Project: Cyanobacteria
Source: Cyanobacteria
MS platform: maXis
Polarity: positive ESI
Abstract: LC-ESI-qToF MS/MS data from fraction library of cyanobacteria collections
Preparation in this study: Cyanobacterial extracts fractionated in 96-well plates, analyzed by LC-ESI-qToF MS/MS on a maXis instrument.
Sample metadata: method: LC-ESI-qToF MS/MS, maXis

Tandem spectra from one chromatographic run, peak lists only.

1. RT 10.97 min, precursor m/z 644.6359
106.9506[216]  147.1244[153]  177.1182[173]  200.9478[157]
226.9525[500]  272.8563[173]  306.8886[253]  314.9492[153]
319.2588[170]  363.2548[153]  404.9072[203]  421.7832[163]
430.9109[230]  439.1430[210]  443.9045[150]  478.7451[153]
516.9360[163]  607.3624[150]  612.4249[150]  640.9489[963]
641.4495[999]  641.7323[170]  641.9481[473]  642.4520[160]
642.5237[193]  642.6133[200]  642.9177[160]  642.9548[180]

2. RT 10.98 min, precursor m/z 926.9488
158.9673[68]  226.9484[290]  242.9281[68]  261.1143[83]
306.9005[79]  310.9252[80]  338.9736[72]  362.9238[160]
437.1917[66]  441.2082[68]  441.2918[76]  494.5638[999]
495.5654[577]  496.5733[187]  523.6000[66]  523.8369[72]
537.2219[103]  538.2296[105]  592.7857[69]  645.2625[150]
677.9702[72]  836.7499[71]  860.7767[82]  876.9031[68]
922.0014[91]  923.0134[111]  923.5579[72]  924.5578[148]

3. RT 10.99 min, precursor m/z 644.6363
212.0551[174]  226.9512[999]  243.9377[209]  305.9693[167]
311.9301[164]  321.1075[153]  337.2505[150]  347.1722[251]
362.9248[184]  371.1565[233]  393.3418[167]  444.8678[285]
459.2800[167]  507.1358[170]  515.9101[153]  547.2980[157]
573.3434[265]  575.4135[188]  597.9242[174]  612.6326[150]
640.9465[800]  641.4431[713]  641.5594[271]  641.9606[327]
642.3081[174]  642.4062[355]  642.5988[202]  642.9255[428]

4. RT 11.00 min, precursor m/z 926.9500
106.9528[47]  228.9534[43]  263.1189[43]  303.1594[46]
362.9255[182]  388.8530[85]  420.9068[44]  439.5049[66]
456.8480[53]  475.2858[44]  480.5503[50]  494.5650[999]
495.5654[322]  496.5752[75]  497.5775[43]  515.8920[75]
537.2183[72]  538.2330[51]  583.8880[61]  584.9434[48]
614.2285[44]  644.6203[43]  726.7899[44]  835.7611[49]
859.3771[52]  860.5386[76]  923.0014[53]  924.0143[61]

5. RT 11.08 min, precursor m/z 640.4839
161.0215[399]  197.9796[515]  200.9732[610]  226.9467[379]
255.2337[452]  265.9722[442]  275.0502[505]  292.2160[515]
294.9427[452]  301.2125[421]  371.1759[410]  371.8971[410]
421.8323[379]  423.8622[389]  427.2945[473]  461.7803[515]
501.2691[399]  502.2632[410]  503.0307[442]  520.5624[431]
570.2983[463]  570.8959[389]  606.8868[399]  637.2934[389]
637.3959[999]  637.8713[389]  638.2131[452]  638.6805[484]

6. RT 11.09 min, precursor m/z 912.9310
226.9522[207]  228.9583[80]  235.9073[78]  241.2623[77]
265.9746[90]  295.1491[94]  299.0460[86]  336.9321[86]
352.8462[75]  378.8144[75]  401.9412[86]  405.7888[94]
433.7447[92]  436.9421[84]  481.5538[84]  494.5654[999]
495.5659[371]  521.2574[78]  537.2129[78]  569.9880[78]
581.2183[75]  631.2686[115]  644.5927[77]  771.4840[92]
778.8203[82]  908.5608[80]  909.6427[193]  910.5433[109]

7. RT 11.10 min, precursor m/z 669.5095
107.9678[130]  129.9892[156]  158.9618[182]  163.1984[178]
189.0135[133]  226.9511[999]  227.9727[146]  235.1348[130]
272.2061[204]  283.2669[373]  311.2939[234]  326.9181[162]
330.2262[146]  334.9736[156]  336.9216[130]  336.9763[185]
338.3478[133]  362.9268[295]  401.9442[230]  430.9132[464]
497.7246[159]  498.9048[133]  610.9982[133]  653.4119[143]
666.4642[159]  666.9886[152]  667.4019[701]  667.4915[211]

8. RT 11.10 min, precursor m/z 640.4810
155.9632[550]  158.9650[593]  218.9204[710]  226.9507[680]
269.3145[608]  283.2622[999]  284.2693[565]  296.3268[724]
298.2003[623]  328.8064[739]  371.1674[796]  423.3916[579]
430.9016[941]  439.1586[536]  475.2814[710]  477.1924[536]
481.8731[695]  484.3840[536]  498.9064[565]  500.9044[927]
520.5812[767]  521.5852[565]  525.8619[593]  578.8942[550]
580.9838[550]  584.9097[666]  607.3829[695]  608.8503[608]

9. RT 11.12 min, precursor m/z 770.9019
109.0312[84]  158.9641[308]  184.0728[95]  218.9143[86]
226.9506[999]  294.9374[109]  329.2502[84]  362.9235[390]
363.9337[100]  392.0479[89]  420.8765[99]  430.9128[480]
431.9164[148]  494.5586[95]  498.8979[698]  499.9019[82]
566.8884[512]  567.8724[107]  634.8739[277]  635.8800[86]
702.4078[100]  702.8570[227]  721.7760[99]  724.7573[87]
736.9706[86]  743.8373[89]  767.4897[112]  768.5413[109]

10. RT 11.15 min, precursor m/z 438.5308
107.9657[559]  109.1019[519]  131.9707[588]  142.0751[470]
149.0184[431]  158.9585[715]  173.0178[392]  201.0975[392]
239.9135[588]  242.2791[715]  251.0573[392]  253.8781[411]
254.8704[500]  284.2952[666]  285.2869[411]  289.7380[392]
303.0450[431]  311.1572[421]  339.3332[451]  362.3416[431]
365.2873[500]  368.9958[431]  371.1589[999]  372.1654[745]
389.8405[402]  406.2252[451]  408.1660[421]  436.2934[490]

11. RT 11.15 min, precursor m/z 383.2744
104.9737[47]  106.9136[53]  130.9722[67]  148.0336[54]
149.1471[46]  163.0357[60]  175.0399[54]  177.0540[75]
189.0715[46]  202.9390[55]  203.0822[66]  218.0731[58]
231.1115[75]  233.1074[81]  234.1227[49]  247.1269[58]
261.1455[52]  270.1283[44]  306.2826[61]  315.2107[208]
317.2117[71]  322.8608[46]  342.1252[45]  342.2204[999]
343.2259[209]  344.2205[324]  345.2204[67]  381.2202[53]

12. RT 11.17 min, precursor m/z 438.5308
135.0012[261]  157.8653[219]  158.9675[373]  186.2193[210]
210.1176[215]  218.8407[266]  226.9506[308]  232.8970[215]
241.0368[233]  252.8907[266]  258.3081[266]  267.2411[229]
295.1014[205]  295.1664[219]  301.9649[215]  315.1000[257]
330.9316[224]  353.1717[243]  371.1590[999]  372.2006[215]
391.2169[233]  406.2061[261]  420.3909[224]  422.9861[238]
435.3398[229]  436.0235[243]  436.3414[322]  436.4391[229]
